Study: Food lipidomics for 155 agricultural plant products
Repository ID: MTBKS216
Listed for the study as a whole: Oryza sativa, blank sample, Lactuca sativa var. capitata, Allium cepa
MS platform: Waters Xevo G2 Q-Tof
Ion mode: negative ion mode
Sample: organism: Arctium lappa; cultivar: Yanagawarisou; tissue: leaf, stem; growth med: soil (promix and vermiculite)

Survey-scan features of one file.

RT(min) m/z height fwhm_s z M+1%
6.45 320.719 3.2e2 2 - -
6.45 826.632 2.2e2 3 - -
6.45 693.589 2.0e2 3 - -
6.45 826.573 2.0e2 3 - -
6.46 144.879 3.5e2 1 - -
6.47 134.034 2.6e2 3 - -
6.47 802.558 2.1e2 4 1 58
6.47 182.840 2.0e2 3 - -
6.47 575.506 6.4e2 7 1 58
6.47 123.055 2.6e2 3 - -
6.47 100.935 2.5e2 3 - -
6.47 322.710 3.6e2 2 - -
6.48 762.597 4.3e2 2 - -
6.48 870.619 4.1e2 5 - -
6.48 197.808 3.8e2 8 - -
6.48 800.557 1.6e2 2 - -
6.49 696.473 5.0e2 3 - -
6.49 669.445 3.6e2 6 - -
6.49 914.692 2.9e2 8 1 76
6.49 1068.745 2.2e2 2 - -
6.49 1130.750 1.8e2 2 - -
6.49 1557.062 1.7e2 4 - -
6.49 672.475 5.2e2 3 1 49
6.49 1442.929 3.6e2 3 - -
6.49 1129.726 2.8e2 3 - -
6.50 763.608 5.0e2 1 - -
6.50 1103.701 2.7e2 3 - -
6.50 828.576 1.6e2 3 - -
6.50 769.429 3.1e2 4 - -
6.50 684.572 1.8e2 5 - -
6.50 691.429 2.4e2 3 - -
6.50 791.410 2.2e2 6 - -
6.51 938.546 2.4e2 4 - -
6.51 142.883 2.3e2 6 - -
6.52 683.568 2.3e2 7 - -
6.53 855.663 5.1e2 6 1 25
6.54 706.476 3.3e2 6 - -
6.54 100.933 1.7e2 2 - -
6.55 706.339 6.2e2 3 - -
6.55 705.474 4.2e2 7 - -
